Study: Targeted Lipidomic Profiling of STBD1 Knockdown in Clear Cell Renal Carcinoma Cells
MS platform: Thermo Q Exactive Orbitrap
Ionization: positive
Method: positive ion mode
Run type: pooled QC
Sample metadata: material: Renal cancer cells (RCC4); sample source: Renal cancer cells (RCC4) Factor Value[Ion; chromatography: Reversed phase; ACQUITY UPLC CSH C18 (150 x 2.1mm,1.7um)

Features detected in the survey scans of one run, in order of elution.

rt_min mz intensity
9.10 852.5250 5.4e4
9.10 1471.1792 4.8e4
9.10 512.5040 3.8e4
9.12 714.5876 2.7e5
9.12 439.2130 1.2e5
9.12 424.3630 8.2e4
9.12 808.5436 7.7e4
9.12 352.1078 7.3e4
9.12 540.4470 5.6e4
9.12 338.0921 4.2e4
9.12 227.1273 3.9e4
9.15 764.5564 3.0e5
9.15 570.5467 2.7e5
9.15 710.5600 2.0e5
9.15 756.5308 1.1e5
9.15 610.1841 5.2e4
9.15 760.6282 4.4e4
9.17 909.5448 2.9e5
9.17 741.5893 1.2e5
9.17 844.6428 6.1e4
9.17 805.5925 5.7e4
9.17 276.1957 4.0e4
9.20 704.5226 4.1e5
9.20 719.6055 3.7e5
9.20 703.5738 2.6e5
9.20 767.6283 1.7e5
9.20 1612.0877 1.6e5
9.20 1499.1134 1.2e5
9.20 1465.0788 1.1e5
9.20 282.2788 1.0e5
9.20 299.2578 5.6e4
9.20 740.5242 4.8e4
9.20 241.2158 3.7e4
9.23 768.4959 4.3e5
9.23 1448.0470 3.5e5
9.23 583.5086 3.2e5
9.23 484.2823 2.2e5
9.23 502.2929 2.0e5
9.23 825.6480 1.9e5
9.23 762.4824 1.8e5
9.23 696.4939 1.5e5
9.23 1477.1361 1.5e5
9.23 364.2607 1.5e5
9.23 361.2733 1.4e5
9.23 1471.0295 1.1e5
9.23 872.5564 1.1e5
9.23 256.2631 8.9e4
9.23 836.4789 7.8e4
9.23 452.3944 7.2e4
9.23 1581.1029 7.1e4
9.23 314.2684 6.6e4
9.23 554.5872 6.3e4
9.23 1530.0833 5.2e4
9.23 1616.1181 4.9e4
9.23 384.3344 4.3e4
9.25 820.5824 3.5e5
9.25 643.5662 3.2e5
9.25 1474.0644 2.6e5
9.25 538.5925 2.4e5
9.25 842.6050 2.1e5
9.25 770.5613 1.7e5
9.25 840.5797 1.7e5
9.25 539.5957 1.5e5
9.25 790.5357 1.3e5
9.25 851.6641 1.2e5
9.25 775.5405 9.0e4
9.25 887.6343 7.9e4
9.25 925.5756 7.0e4
9.25 1540.0947 6.2e4
9.25 627.5344 5.9e4
9.25 269.2472 5.5e4
9.25 277.2157 5.2e4
9.25 729.5239 4.7e4
9.28 522.5974 5.3e5
9.28 890.6565 3.5e5
9.28 609.5245 2.0e5
9.28 496.4205 6.2e4
9.28 1556.0948 5.9e4
9.28 781.5920 5.4e4
9.28 250.9873 5.3e4
9.28 589.5191 4.4e4
9.28 474.2851 4.3e4
9.31 794.5088 4.0e5
9.31 533.5635 2.3e5
9.31 453.2286 1.9e5
9.31 752.5197 9.7e4
9.31 1582.1123 5.2e4
9.33 767.5757 7.2e5
9.33 327.2526 1.2e5
9.33 926.5858 1.0e5
9.33 1480.0699 9.3e4
9.36 806.6057 2.7e5
9.36 891.5952 2.7e5
9.36 913.5778 2.0e5
9.36 841.5283 1.6e5
9.38 704.5579 6.6e5
9.38 1491.1146 3.2e5
9.38 884.6149 2.9e5
9.38 1484.1053 2.1e5
9.38 1507.0911 1.2e5
9.38 570.4577 8.4e4
9.41 798.5406 7.6e5
9.41 850.5552 7.1e5
9.44 1162.3568 6.8e5
9.44 1573.1178 5.5e5
9.44 783.0695 4.6e5
9.44 1486.1212 2.7e5
9.46 1512.1342 7.6e5
9.46 355.0694 6.4e5
9.46 730.5739 6.0e5
9.46 1550.1367 5.5e5
9.46 1622.2113 4.3e5
9.46 1504.1676 3.0e5
9.46 251.2002 2.7e5
9.49 761.6804 7.3e5
9.49 1542.6486 4.2e5
9.49 752.6090 3.2e5
9.51 778.5709 4.6e5
9.51 799.5441 4.6e5
9.54 816.5759 5.7e5
9.54 812.5424 4.9e5
9.54 824.6177 4.6e5
9.54 756.5877 2.9e5
9.56 1188.3724 6.6e5
9.56 1320.0817 5.8e5
9.56 1346.0959 5.2e5
9.56 264.2681 4.6e5
9.56 1568.6623 3.7e5
9.56 1577.1486 3.4e5
9.58 832.5848 5.7e5
9.58 1175.3663 4.8e5
9.58 1201.8844 3.6e5
9.58 825.5612 3.5e5
9.58 804.5779 2.7e5
9.58 813.9729 2.3e5
9.61 1594.1801 8.4e5
9.61 1536.1369 6.0e5
9.61 858.5972 4.2e5
9.61 551.5874 3.8e5
9.61 816.6101 3.6e5
9.61 1510.1194 3.6e5
9.61 1532.1018 2.8e5
9.61 409.4028 2.2e5
9.61 1581.6694 1.9e5
9.63 772.5243 4.3e5
9.63 702.5414 3.2e5
9.66 809.0842 4.2e5
9.66 851.5577 3.1e5
9.66 944.5579 1.1e5
9.69 876.5710 8.6e5
9.69 824.5575 7.9e5
9.69 796.0774 4.1e5
9.69 866.5419 2.3e5
9.69 536.1650 1.3e5
9.69 884.6141 1.2e5
9.69 725.5331 9.1e4
9.69 237.1846 6.5e4
9.71 820.5831 6.4e5
9.71 1536.1837 4.7e5
9.71 748.5282 3.1e5
9.71 548.5403 2.4e5
9.71 842.6273 2.2e5
9.71 547.5280 1.7e5
9.71 520.5815 1.4e5
9.71 780.5894 1.0e5
9.71 554.5872 9.5e4
9.74 820.6464 6.4e5
9.74 888.6491 3.9e5
9.74 782.6028 3.7e5
9.74 564.5355 3.4e5
9.74 1549.1000 2.1e5
9.74 619.5659 1.5e5
9.74 840.5874 1.5e5
9.74 587.5195 1.0e5
9.74 314.2687 5.2e4
9.76 758.6057 6.7e5
9.76 1526.1160 4.2e5
9.76 584.5616 3.2e5
9.76 1500.0990 2.9e5
9.76 762.5012 2.7e5
9.76 1478.1164 2.3e5
9.76 577.6037 2.1e5
9.76 693.5638 9.2e4
9.76 295.2263 9.1e4
9.79 688.5278 4.1e5
9.79 409.4027 1.8e5
9.79 705.5885 9.5e4
9.79 817.7975 9.2e4
9.79 283.1900 7.7e4
9.79 384.3465 6.8e4
9.82 627.5354 6.2e5
9.82 1462.0852 3.9e5
9.82 1486.0796 3.3e5
9.82 809.6497 2.7e5
9.82 1577.1323 2.1e5
9.82 844.6566 1.3e5
9.82 1491.9015 1.2e5
9.82 707.5417 9.5e4
9.82 339.2892 9.4e4
9.82 512.4164 8.8e4
9.82 468.3900 8.6e4
9.82 885.6184 7.0e4
9.84 607.3907 7.4e5
9.84 701.4100 6.1e5
9.84 706.4960 5.9e5
9.84 1530.1487 5.6e5
9.84 778.5893 4.9e5
9.84 1504.1325 4.6e5
9.84 1440.8942 3.5e5
9.84 1348.8874 2.6e5
9.84 653.5496 2.2e5
9.84 1484.0701 2.0e5
9.84 1463.8814 1.9e5
9.84 726.4630 1.8e5
9.84 495.2538 1.8e5
9.84 664.3983 1.6e5
9.84 812.5165 1.4e5
9.84 416.4097 1.4e5
9.84 424.3628 7.6e4
9.87 1510.0817 7.6e5
9.87 1534.0815 4.8e5
9.87 1552.1311 4.5e5
9.87 799.7872 4.1e5
9.87 531.4984 4.0e5
9.87 845.6750 2.9e5
9.87 638.6086 2.2e5
9.87 1562.1111 1.6e5
9.87 850.6310 1.6e5
9.87 914.6650 1.1e5
9.87 1560.1006 1.0e5
9.89 1285.8124 5.5e5
9.89 816.5490 2.3e5
9.89 755.6218 2.2e5
9.89 714.5435 1.9e5
9.89 782.5088 1.8e5
9.89 783.5157 1.6e5
9.89 630.6189 1.4e5
9.89 1532.0637 1.4e5
9.89 1245.8199 1.3e5
9.89 745.6261 1.3e5
9.89 1555.0508 1.1e5
9.92 788.5177 5.5e5
9.92 856.5054 1.6e5
9.92 1574.1101 1.4e5
9.94 1237.8144 2.6e5
9.94 729.5606 1.3e5
9.94 893.5592 7.7e4
9.94 270.2141 7.1e4
9.94 780.5514 7.0e4
9.94 805.5806 6.4e4
9.94 255.2315 6.0e4
9.94 584.4732 5.3e4
9.97 842.6030 7.5e5
9.97 750.5911 2.6e5
9.97 537.5355 2.4e5
9.97 1259.7983 1.7e5
9.97 850.5545 1.4e5
9.97 877.5742 1.1e5
9.97 638.6570 1.1e5
9.97 876.6478 9.6e4
9.97 690.5420 8.9e4
9.97 867.5446 5.9e4
9.97 299.2580 5.3e4
9.97 341.2322 5.2e4
9.97 407.3331 5.1e4
10.00 771.5713 4.5e5
10.00 764.6398 2.9e5
10.00 522.5245 1.7e5
10.00 661.5383 1.6e5
10.00 846.6361 1.5e5
10.00 661.5006 6.3e4
10.00 814.5640 5.2e4
10.00 857.5100 5.0e4
10.00 774.2550 5.0e4
10.02 490.4981 1.5e5
10.02 656.5454 7.1e4
10.02 313.2371 5.7e4
10.02 894.5614 5.6e4
10.02 265.2159 5.1e4
10.02 1600.1251 4.6e4
10.02 755.5391 4.4e4
10.02 338.0924 4.4e4
10.02 215.1277 3.6e4
10.05 820.5236 3.7e5
10.05 816.5877 2.3e5
10.05 1520.1038 1.1e5
10.05 716.5577 8.5e4
10.05 508.2825 7.7e4
10.05 802.5808 7.3e4
10.05 781.6447 7.2e4
10.05 526.2928 7.1e4
10.05 1581.1016 6.5e4
10.05 932.5607 5.0e4
10.05 600.4679 4.5e4
10.05 1569.1091 4.3e4
10.05 270.2427 4.2e4
10.05 246.2425 4.2e4
10.05 537.1663 4.1e4
10.07 812.5544 2.1e5
10.07 861.6185 1.8e5
10.07 881.5612 1.1e5
10.07 888.5097 8.2e4
10.07 854.5411 7.5e4
10.07 834.5615 5.9e4
10.07 830.5920 5.7e4
10.07 679.5085 4.5e4
10.07 228.1956 4.1e4
10.10 726.5431 7.3e5
10.10 864.5705 2.3e5
10.10 605.6346 1.7e5
10.10 902.5865 1.6e5
10.10 640.6245 1.4e5
10.10 754.7278 8.1e4
10.10 825.6481 6.8e4
10.10 797.0844 5.3e4
10.10 770.5110 4.6e4
10.10 228.1047 4.0e4
10.12 730.6195 6.0e5
10.12 792.5886 5.5e5
10.12 508.5820 2.8e5
10.12 538.5924 1.9e5
10.12 890.5870 1.6e5
10.12 624.2002 1.4e5
10.12 838.5697 8.4e4
10.12 776.7713 6.1e4
10.12 880.5532 6.1e4
10.15 574.5175 6.2e5
10.15 848.6532 3.6e5
10.15 860.6149 3.1e5
10.15 552.5354 2.6e5
10.15 1468.9256 1.9e5
10.15 663.4953 1.9e5
10.15 810.5587 1.8e5
10.15 1490.9073 1.7e5
10.15 658.5404 1.6e5
10.15 838.5770 1.3e5
10.15 695.4989 3.8e4
10.15 293.2109 3.7e4
10.17 534.5248 4.2e5
10.17 828.6324 1.6e5
10.17 715.7189 1.4e5
10.17 870.6352 1.4e5
10.17 607.5666 1.4e5
10.17 720.5241 1.3e5
10.17 910.6372 1.2e5
10.17 445.4317 8.6e4
10.17 720.5387 6.1e4
10.17 226.1799 4.7e4
10.17 226.9515 3.6e4
10.20 540.5354 5.7e5
10.20 633.5820 5.6e5
10.20 758.5433 2.3e5
10.20 820.5854 1.5e5
10.20 915.5939 1.5e5
10.20 893.6117 1.3e5
10.20 774.0564 5.6e4
10.20 228.2320 5.1e4
10.23 800.5604 5.3e5
10.23 822.5413 1.8e5
10.23 1466.1865 6.5e4
10.23 413.2662 4.9e4
10.23 783.0868 4.5e4
10.25 784.5600 5.2e5
10.25 836.5754 4.0e5
10.25 1074.3077 3.7e5
10.25 1073.3089 3.1e5
10.25 804.5920 3.1e5
10.25 1072.3080 2.8e5
10.25 689.5113 1.8e5
10.25 1265.8475 1.4e5
10.25 826.5445 1.2e5
10.25 684.5547 1.2e5
10.25 784.6219 1.2e5
10.25 1492.2040 1.2e5
10.25 1514.1889 1.0e5
10.25 685.5587 9.3e4
10.25 812.6975 7.3e4
10.25 830.5579 7.0e4
10.25 904.5619 6.8e4
10.25 1568.1356 6.5e4
10.25 637.5560 5.9e4
10.25 853.5652 5.6e4
10.25 725.5572 4.7e4
10.25 811.6698 4.7e4
10.28 676.5279 5.3e5
10.28 1154.7540 2.1e5
10.28 746.5361 1.9e5
10.28 1132.7724 1.8e5
10.28 769.0897 1.0e5
10.28 698.5097 8.1e4
10.28 1538.1497 5.2e4
10.28 1560.1272 5.0e4
10.30 818.5994 7.6e5
10.30 814.5336 1.0e5
10.30 862.5913 6.8e4
10.33 792.5520 3.0e5
10.33 629.5505 1.1e5
10.33 318.3002 4.5e4
10.36 826.6315 4.5e5
10.36 746.5089 4.1e5
